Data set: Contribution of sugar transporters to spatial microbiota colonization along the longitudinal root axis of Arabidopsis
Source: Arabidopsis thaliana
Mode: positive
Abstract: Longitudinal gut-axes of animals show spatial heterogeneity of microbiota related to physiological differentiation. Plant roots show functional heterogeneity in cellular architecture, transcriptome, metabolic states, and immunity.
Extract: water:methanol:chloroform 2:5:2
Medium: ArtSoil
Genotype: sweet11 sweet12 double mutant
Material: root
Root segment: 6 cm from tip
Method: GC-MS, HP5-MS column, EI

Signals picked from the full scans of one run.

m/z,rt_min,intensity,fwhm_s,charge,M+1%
248.1,8.87,2.9e3,1,1,25
114.0,8.87,2.7e3,2,-,-
87.0,8.87,2.7e3,2,-,-
204.0,8.87,2.1e3,1,-,-
146.1,8.87,1.3e4,2,-,-
100.0,8.87,7.8e3,3,-,-
133.0,8.87,5.6e3,2,-,-
101.0,8.87,3.1e3,2,-,-
221.1,8.87,2.6e3,2,1,20
260.1,8.87,2.5e3,1,1,25
128.0,8.87,2.1e3,3,-,-
233.1,8.87,2.1e3,2,-,-
170.0,8.87,2.0e3,2,-,-
85.1,8.89,9.6e3,2,-,-
113.0,8.89,2.7e3,2,-,-
99.1,8.89,3.8e3,4,-,-
104.0,8.89,2.0e3,2,-,-
115.0,8.90,8.6e3,1,-,-
232.1,8.90,6.9e3,3,-,-
116.0,8.90,2.7e3,3,-,-
216.1,8.90,4.1e3,3,-,-
341.0,8.93,3.6e3,2,1,31
160.1,8.93,3.5e3,2,-,-
156.1,8.93,2.8e3,2,-,-
99.0,8.94,2.9e3,2,-,-
85.1,8.94,1.1e4,2,-,-
71.1,8.94,9.5e3,2,-,-
84.1,8.94,5.5e3,2,-,-
141.1,8.94,2.9e3,2,-,-
114.0,8.94,2.5e3,2,-,-
155.1,8.94,2.3e3,2,-,-
117.0,9.00,7.1e3,2,-,-
112.0,9.01,3.3e3,2,-,-
256.0,9.01,2.8e3,1,1,26
162.0,9.01,2.3e3,1,-,-
217.0,9.01,2.2e3,2,-,-
86.0,9.02,1.0e4,2,-,-
100.0,9.02,6.9e3,2,-,-
276.1,9.02,6.9e3,2,1,25
133.0,9.03,8.5e3,2,-,-
116.0,9.03,4.2e3,2,-,-
172.0,9.04,1.1e4,2,-,-
173.0,9.04,6.9e3,1,-,-
129.0,9.04,6.9e3,2,-,-
218.1,9.04,3.6e3,1,1,27
113.0,9.04,2.5e3,2,-,-
145.0,9.04,2.0e3,2,-,-
61.0,9.04,2.9e3,2,-,-
218.0,9.04,2.8e3,2,-,-
183.0,9.05,3.8e3,2,-,-
156.1,9.05,2.6e3,2,-,-
98.1,9.08,2.3e3,2,-,-
326.0,9.09,9.1e3,1,-,-
207.0,9.09,6.6e3,2,1,23
327.0,9.09,5.6e3,2,1,27
310.9,9.09,2.9e3,1,-,-
433.1,9.09,2.6e3,1,1,25
266.9,9.09,2.4e3,2,-,-
191.0,9.10,3.1e3,2,1,22
345.0,9.10,3.0e3,1,1,16
250.9,9.10,2.3e3,1,1,28
116.0,9.11,2.5e3,2,-,-
240.0,9.11,3.0e3,1,1,22
85.1,9.14,1.9e4,2,1,14
70.1,9.14,6.0e3,2,-,-
84.0,9.14,5.3e3,2,-,-
155.1,9.14,4.5e3,2,-,-
83.1,9.14,3.1e3,2,-,-
169.1,9.14,2.9e3,2,-,-
112.1,9.14,2.4e3,2,-,-
113.1,9.14,8.6e3,1,1,14
99.1,9.14,5.6e3,2,-,-
203.1,9.14,2.7e3,1,-,-
254.1,9.15,3.3e3,1,1,29
185.0,9.15,2.4e3,3,-,-
180.0,9.16,3.2e3,2,-,-
215.1,9.17,7.9e3,2,-,-
202.0,9.17,4.7e3,1,-,-
216.1,9.17,2.9e3,2,-,-
258.1,9.17,2.0e3,1,1,26
217.0,9.17,2.0e3,2,-,-
129.0,9.19,2.7e3,2,-,-
221.0,9.22,2.7e3,2,-,-
183.0,9.22,2.2e3,2,-,-
207.0,9.23,3.8e3,2,-,-
85.1,9.24,5.9e3,2,-,-
71.1,9.24,7.3e3,2,-,-
227.1,9.27,9.5e3,2,1,12
100.0,9.27,5.1e3,4,-,-
202.0,9.27,2.7e3,1,-,-
186.0,9.27,2.5e3,1,-,-
189.0,9.28,1.2e4,1,-,-
102.0,9.28,3.4e3,2,-,-
190.0,9.28,2.9e3,2,-,-
292.1,9.28,1.1e4,1,1,29
133.0,9.28,5.2e3,2,-,-
205.0,9.28,3.8e3,2,1,25
307.0,9.28,2.0e3,2,1,32
117.0,9.29,1.6e4,2,-,-
103.0,9.29,1.3e4,2,1,12
